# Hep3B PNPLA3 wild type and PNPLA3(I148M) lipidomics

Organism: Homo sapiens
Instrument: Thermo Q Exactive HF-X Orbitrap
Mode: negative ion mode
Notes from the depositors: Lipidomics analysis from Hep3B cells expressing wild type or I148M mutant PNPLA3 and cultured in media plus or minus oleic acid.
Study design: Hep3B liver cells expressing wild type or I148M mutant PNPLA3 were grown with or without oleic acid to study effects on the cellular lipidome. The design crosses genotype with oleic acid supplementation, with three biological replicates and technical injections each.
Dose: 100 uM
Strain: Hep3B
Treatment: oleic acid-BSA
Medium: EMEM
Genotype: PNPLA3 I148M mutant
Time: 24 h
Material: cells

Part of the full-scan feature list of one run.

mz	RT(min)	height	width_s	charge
775.5956	13.07	1.2e5	23	1
837.6119	13.07	1.2e5	11	-
821.5667	13.07	1.1e5	12	-
873.5671	13.08	3.1e5	32	-
900.5850	13.08	2.2e5	22	-
830.6851	13.08	1.9e5	17	-
922.5808	13.08	1.9e5	15	-
649.5143	13.08	1.8e5	27	-
864.5761	13.08	1.5e5	10	-
1590.1664	13.08	1.2e5	17	-
847.5828	13.08	1.1e5	16	-
830.6651	13.08	1.0e5	18	-
786.5284	13.08	9.5e4	32	-
831.5037	13.08	9.4e4	18	-
578.5156	13.08	7.6e4	3	-
808.5881	13.08	7.4e4	4	-
207.6480	13.08	7.0e4	14	-
777.6100	13.10	3.4e5	12	1
826.5603	13.10	1.6e5	20	-
857.5333	13.10	1.0e5	16	-
1140.7266	13.10	8.8e4	4	-
1564.1482	13.10	7.8e4	4	-
914.5528	13.10	7.5e4	18	-
907.6262	13.10	7.0e4	13	-
760.5142	13.10	6.7e4	32	-
455.4106	13.10	5.1e4	23	-
483.4418	13.11	1.0e5	32	-
968.5713	13.11	6.1e4	12	-
941.5555	13.11	5.8e4	28	-
242.1759	13.11	5.3e4	7	-
828.5747	13.13	2.0e5	35	-
924.5936	13.13	1.9e5	28	1
843.5381	13.13	1.4e5	8	-
944.5728	13.13	7.3e4	12	-
865.5804	13.13	7.3e4	9	-
935.5397	13.13	7.2e4	13	-
207.8991	13.13	4.3e4	4	-
474.2862	13.14	4.3e4	16	-
960.5509	13.16	1.8e5	21	-
940.5506	13.16	1.4e5	28	-
838.5976	13.16	1.2e5	18	-
1028.5366	13.16	7.2e4	26	-
888.5432	13.16	5.5e4	15	-
967.5688	13.17	1.4e5	27	-
746.5544	13.17	1.2e5	15	-
715.6129	13.17	7.0e4	20	-
748.5694	13.17	6.5e4	20	-
229.1442	13.17	3.8e4	22	-
1591.1691	13.19	1.3e5	16	-
1097.8602	13.19	1.3e5	19	-
830.1545	13.19	8.5e4	12	1
947.5057	13.19	6.9e4	8	-
825.6341	13.19	5.9e4	19	-
848.5871	13.19	4.9e4	14	-
1533.0898	13.19	4.5e4	4	-
215.1284	13.19	4.4e4	28	-
1379.8405	13.20	2.4e5	8	1
742.1714	13.20	9.9e4	8	-
826.5010	13.20	8.0e4	15	1
736.6786	13.20	7.6e4	13	-
748.4718	13.20	7.3e4	10	-
1045.8603	13.20	5.7e4	16	-
737.6720	13.20	4.4e4	9	-
297.2434	13.20	4.3e4	39	-
356.1437	13.20	3.8e4	23	-
750.5448	13.22	3.2e5	7	1
872.4974	13.22	2.3e5	15	1
742.6194	13.22	2.0e5	11	1
742.4616	13.22	1.7e5	9	-
742.4774	13.22	1.5e5	5	-
1530.1372	13.22	1.1e5	13	-
1486.0846	13.22	1.1e5	5	1
940.4849	13.22	9.2e4	12	1
742.8949	13.22	8.0e4	6	-
798.5275	13.22	7.3e4	11	-
211.0972	13.22	5.1e4	20	-
312.1722	13.22	5.1e4	13	-
1096.5237	13.22	3.6e4	20	-
878.5141	13.23	3.0e5	13	1
1192.7565	13.23	1.6e5	9	-
1034.5532	13.23	1.0e5	26	1
946.5006	13.23	9.5e4	16	-
1596.1189	13.23	7.4e4	10	1
1194.7648	13.23	5.7e4	5	-
285.2073	13.23	5.2e4	11	-
610.5412	13.23	4.6e4	11	-
1017.8385	13.23	4.3e4	19	-
219.8783	13.23	4.3e4	25	-
742.6004	13.25	8.5e4	10	-
280.9829	13.25	7.6e4	75	-
1480.8881	13.25	7.6e4	7	1
853.5790	13.25	5.7e4	22	-
221.1543	13.25	5.4e4	53	-
853.6445	13.26	1.3e5	20	1
1008.4733	13.26	6.4e4	9	-
1564.1520	13.26	5.6e4	8	-
901.5880	13.26	5.3e4	16	-
848.5415	13.26	4.7e4	4	-
966.5658	13.28	2.6e5	26	-
801.5701	13.28	1.5e5	12	-
1193.7599	13.28	1.2e5	8	-
812.5841	13.28	6.1e4	19	-
915.5974	13.28	6.0e4	5	-
724.5304	13.29	5.6e4	6	-
831.0426	13.29	5.0e4	15	-
846.5475	13.29	4.7e4	12	-
1008.5383	13.29	4.6e4	24	-
840.5751	13.30	9.6e4	12	1
800.5602	13.30	7.8e4	12	-
622.5421	13.30	5.5e4	6	-
1029.5402	13.30	5.2e4	19	-
294.9821	13.30	5.0e4	4	-
687.5767	13.30	4.8e4	4	-
629.4437	13.30	3.9e4	19	-
510.4972	13.30	3.8e4	16	-
829.5866	13.32	1.1e5	25	-
666.5101	13.32	9.4e4	75	-
957.5678	13.32	7.1e4	4	-
686.5736	13.32	6.3e4	8	-
690.5301	13.32	5.4e4	4	-
727.6005	13.32	4.4e4	20	-
1102.5407	13.32	4.2e4	20	-
803.6268	13.33	1.4e5	14	-
830.5182	13.33	8.8e4	12	-
778.6397	13.35	9.1e4	11	-
868.6071	13.35	6.2e4	26	-
910.5202	13.35	5.7e4	8	1
227.0922	13.35	4.6e4	41	-
1104.7429	13.35	4.3e4	7	-
1277.8078	13.35	4.1e4	4	1
226.9781	13.36	2.1e5	21	-
842.5327	13.36	1.7e5	7	1
822.5274	13.36	4.5e4	10	-
862.5972	13.38	1.7e5	14	1
842.5913	13.38	8.0e4	21	1
873.6699	13.38	6.4e4	12	-
269.2122	13.38	3.9e4	18	-
657.4751	13.38	3.6e4	14	-
1218.7329	13.39	5.6e4	7	1
1353.8251	13.41	3.0e5	7	1
790.6165	13.42	1.9e5	16	1
848.5429	13.42	4.4e4	8	1
271.0159	13.44	7.9e4	17	-
1166.7425	13.44	3.8e4	5	-
378.9183	13.45	3.9e4	15	-
1030.7037	13.47	7.7e4	7	1
904.6207	13.47	4.5e4	5	1
228.9054	13.47	4.0e4	13	-
1192.7126	13.50	1.0e5	5	1
1078.7259	13.50	6.2e4	7	1
655.4966	13.50	4.6e4	8	-
704.5236	13.51	1.8e5	7	1
860.5617	13.51	9.8e4	6	1
863.5615	13.53	6.3e4	10	-
674.5132	13.54	2.3e5	8	1
915.5989	13.56	8.6e4	6	-
892.5309	13.56	6.9e4	12	-
1517.1337	13.56	3.8e4	5	-
912.5953	13.57	1.2e5	21	-
636.5186	13.57	8.7e4	6	1
815.5156	13.57	4.8e4	10	-
212.9104	13.57	3.9e4	16	-
824.5421	13.59	2.2e5	11	1
860.5455	13.59	1.9e5	5	1
866.5155	13.59	1.6e5	7	1
862.5577	13.59	1.4e5	11	-
948.5501	13.59	6.5e4	16	-
1554.1456	13.59	6.4e4	7	-
1505.1331	13.59	4.4e4	5	-
724.8181	13.59	4.4e4	6	-
610.5411	13.59	4.0e4	6	-
687.5222	13.59	4.0e4	6	-
841.6481	13.60	1.2e5	24	1
1500.1009	13.60	9.9e4	6	1
1542.1469	13.60	9.8e4	8	1
882.5425	13.60	9.3e4	9	-
762.3829	13.60	6.4e4	8	-
774.8034	13.60	5.6e4	10	-
1516.1320	13.60	4.5e4	7	-
904.5306	13.62	3.3e5	8	1
898.5147	13.62	2.0e5	7	1
860.4973	13.62	1.2e5	7	1
1464.8937	13.62	1.0e5	6	1
1538.1168	13.62	8.5e4	5	1
966.5007	13.62	7.9e4	9	1
1244.7487	13.62	6.5e4	9	1
598.5417	13.62	5.5e4	5	-
928.4849	13.62	4.8e4	4	-
297.1620	13.62	4.7e4	23	-
294.9820	13.62	4.7e4	20	-
243.1600	13.62	4.6e4	25	-
645.1504	13.62	4.4e4	35	-
214.4902	13.63	1.0e5	8	-
768.9398	13.63	9.2e4	7	-
1004.6896	13.63	8.9e4	9	1
972.5187	13.63	8.3e4	12	1
852.5161	13.63	6.9e4	8	1
950.6091	13.63	5.9e4	21	-
784.5862	13.63	5.7e4	13	-
1528.1301	13.63	5.5e4	9	1
934.5005	13.63	5.1e4	9	-
1560.0954	13.63	4.5e4	4	1
667.5136	13.63	4.4e4	29	-
462.3226	13.63	4.1e4	14	-
949.5542	13.63	3.9e4	20	-
1568.1638	13.63	3.8e4	9	1
214.1345	13.65	1.5e5	82	-
831.5570	13.65	6.8e4	6	-
768.1530	13.65	6.4e4	7	-
808.5678	13.65	6.4e4	14	-
883.5465	13.65	5.5e4	10	-
1504.1273	13.65	4.6e4	10	-
1034.4892	13.65	4.6e4	11	-
902.5555	13.65	3.8e4	8	-
980.5827	13.66	5.1e4	19	-
827.5652	13.66	3.9e4	17	-
954.5678	13.68	1.5e5	20	-
913.5987	13.68	7.3e4	18	-
1022.5536	13.68	5.4e4	24	1
760.5146	13.68	4.7e4	34	-
311.2228	13.68	4.2e4	19	-
1034.5526	13.68	3.7e4	25	-
992.5816	13.69	4.5e4	29	-
454.4347	13.71	7.6e4	42	-
885.6326	13.71	4.0e4	23	-
1367.8397	13.72	1.1e5	8	1
637.5050	13.72	6.5e4	5	1
1016.5361	13.72	3.8e4	12	-
681.5117	13.74	1.0e5	8	1
955.5693	13.74	7.1e4	24	1
888.5800	13.75	1.1e5	12	1
1261.8139	13.75	9.6e4	7	1
749.4994	13.75	7.0e4	10	-
967.5692	13.75	3.8e4	21	-
297.1529	13.77	6.6e4	57	-
880.5019	13.77	6.3e4	5	-
818.5352	13.78	2.2e5	5	1
886.5204	13.78	1.0e5	6	1
891.6807	13.78	5.1e4	11	-
838.5968	13.80	2.7e5	20	-
1399.8670	13.80	7.5e4	7	1
1180.7569	13.80	5.0e4	6	1
888.6245	13.81	1.7e5	7	1
1014.7100	13.81	1.5e5	7	1
840.5707	13.81	7.8e4	12	-
207.0883	13.81	6.1e4	73	-
1248.3102	13.81	4.7e4	9	1
594.5467	13.83	1.7e5	6	1
848.5421	13.83	1.5e5	8	1
662.5346	13.83	1.0e5	5	1
867.5944	13.83	5.2e4	20	-
916.5300	13.83	4.7e4	6	1
1104.7421	13.83	4.1e4	7	1
202.9284	13.83	4.0e4	47	-
1176.7626	13.84	1.7e5	9	-
839.5994	13.84	1.5e5	20	-
1438.8781	13.84	1.2e5	7	1
1218.7331	13.84	8.5e4	7	1
600.5128	13.86	2.2e5	7	1
627.5320	13.86	2.0e5	7	1
636.5580	13.86	1.0e5	7	1
724.5194	13.86	3.7e4	6	-
564.5358	13.87	2.4e5	7	1
704.5460	13.87	8.3e4	8	-
841.5791	13.87	4.4e4	11	-
864.6128	13.89	1.3e5	27	1
868.6068	13.89	1.2e5	17	1
866.5880	13.89	9.6e4	11	-
888.6779	13.89	3.8e4	6	1
707.5286	13.90	8.1e4	6	1
378.9183	13.90	6.5e4	34	-
741.5441	13.92	1.2e5	16	-
316.9477	13.92	9.1e4	34	-
294.9527	13.92	3.7e4	52	-
775.5145	13.93	6.5e4	8	-
764.5811	13.95	2.8e5	26	-
329.0326	13.95	1.9e5	39	-
228.9054	13.95	9.3e4	18	-
1050.6762	13.95	7.1e4	6	1
446.9056	13.95	5.4e4	28	-
1341.8255	13.95	5.4e4	9	1
384.9353	13.96	1.8e5	23	-
300.0964	13.96	1.2e5	36	-
1235.7993	13.96	8.7e4	6	1
222.8778	13.96	8.6e4	26	-
212.9104	13.96	8.2e4	25	-
870.6214	13.96	7.0e4	26	-
715.5283	13.98	1.2e5	18	-
310.9310	13.98	1.0e5	36	-
236.9297	13.98	6.1e4	50	-
624.5574	13.98	4.1e4	7	1
275.0764	13.98	4.0e4	29	-
271.0160	13.99	1.6e5	26	-
777.5507	13.99	6.3e4	21	-
692.5453	13.99	5.6e4	6	1
250.9645	13.99	4.4e4	51	-
743.6347	13.99	3.7e4	30	-
232.9863	14.01	1.1e5	24	-
723.4975	14.01	5.7e4	34	-
674.4848	14.01	5.6e4	48	-
718.5393	14.01	5.6e4	12	1
220.8771	14.01	5.5e4	26	-
224.8799	14.01	4.0e4	29	-
988.6935	14.03	8.8e4	6	1
719.5867	14.03	6.6e4	28	-
862.6069	14.03	6.3e4	7	1
216.8792	14.03	4.8e4	22	-
858.5790	14.03	4.8e4	13	-
314.1122	14.03	4.6e4	27	-
629.4432	14.03	4.5e4	27	1
762.6012	14.04	2.5e5	30	-
998.5336	14.04	8.2e4	7	-
1159.7193	14.04	5.0e4	11	1
1066.5209	14.04	3.7e4	8	-
685.5895	14.06	1.6e5	15	1
753.5770	14.06	1.6e5	13	1
765.5857	14.06	1.5e5	21	1
212.9644	14.06	4.3e4	53	-
242.9945	14.06	4.1e4	20	-
1076.8889	14.06	3.9e4	17	-
662.5735	14.07	2.0e5	7	1
730.5661	14.07	1.8e5	6	1
930.5465	14.07	1.6e5	9	1
1126.7468	14.07	8.0e4	7	1
992.5162	14.07	5.8e4	8	1
212.9788	14.09	2.7e5	274	-
816.6125	14.09	1.7e5	20	-
735.5826	14.09	1.4e5	67	-
859.5841	14.09	1.2e5	18	1
924.5288	14.09	1.0e5	7	1
778.6373	14.09	9.9e4	19	-
714.5448	14.09	6.3e4	8	-
657.4749	14.09	4.5e4	30	-
1097.8603	14.09	4.4e4	15	-
999.5375	14.09	4.3e4	8	-
430.0690	14.09	4.1e4	31	-
908.5571	14.09	3.7e4	7	1
815.6019	14.10	1.9e5	16	-
673.4814	14.10	1.6e5	94	-
1095.8531	14.10	1.6e5	17	-
737.5811	14.10	7.1e4	42	1
1044.8568	14.10	5.3e4	16	1
204.9399	14.10	4.8e4	26	-
215.1285	14.10	4.1e4	38	-
912.5765	14.10	4.1e4	5	-
898.5151	14.12	1.3e5	6	1
891.5966	14.12	1.1e5	6	1
763.6044	14.12	1.1e5	30	-
792.6080	14.12	1.0e5	21	-
972.5189	14.12	9.5e4	7	-
264.9343	14.12	8.5e4	41	-
882.5445	14.12	5.6e4	9	1
1075.8847	14.12	4.7e4	17	-
774.8044	14.12	4.0e4	5	-
768.1673	14.12	4.0e4	5	1
904.5307	14.13	2.0e5	8	1
777.6341	14.13	1.5e5	31	-
811.5822	14.13	7.9e4	20	-
742.6314	14.13	7.8e4	33	-
407.1686	14.13	7.1e4	14	-
736.5848	14.13	6.9e4	46	-
966.5004	14.13	6.8e4	5	1
1351.8460	14.13	5.7e4	5	1
772.5715	14.13	4.8e4	5	-
1465.8356	14.13	4.3e4	7	1
359.0709	14.13	4.1e4	29	-
1102.4747	14.13	4.1e4	5	-
853.5299	14.13	3.9e4	7	-
299.9190	14.15	1.4e5	42	-
1096.8565	14.15	1.1e5	17	-
817.6161	14.15	7.1e4	22	-
219.8783	14.15	5.3e4	27	-
1024.6607	14.15	5.3e4	8	1
1040.5051	14.15	4.3e4	6	-
650.5169	14.15	4.3e4	39	-
829.5950	14.15	4.3e4	4	-
852.5185	14.15	4.2e4	8	-
372.9015	14.15	3.6e4	31	-
1232.7475	14.16	4.6e4	8	1
973.5215	14.16	4.5e4	8	-
844.6076	14.18	2.5e5	9	-
932.6391	14.18	8.8e4	12	1
653.5485	14.18	5.5e4	5	-
770.6302	14.18	4.0e4	7	-
1196.7886	14.19	2.7e5	6	1
826.6404	14.19	1.2e5	8	1
304.9139	14.19	8.6e4	56	-
468.4502	14.19	7.1e4	65	-
626.5283	14.19	4.9e4	5	-
846.5999	14.21	3.4e5	14	1
897.6324	14.21	1.9e5	9	1
1367.8409	14.21	8.3e4	8	1
510.4973	14.21	5.2e4	6	-
965.6222	14.21	5.0e4	5	1
590.5518	14.21	4.9e4	6	-
840.6126	14.22	2.4e5	14	1
934.6546	14.22	1.0e5	11	1
769.6251	14.22	1.0e5	12	-
482.4661	14.22	7.6e4	45	-
758.5632	14.22	7.5e4	5	-
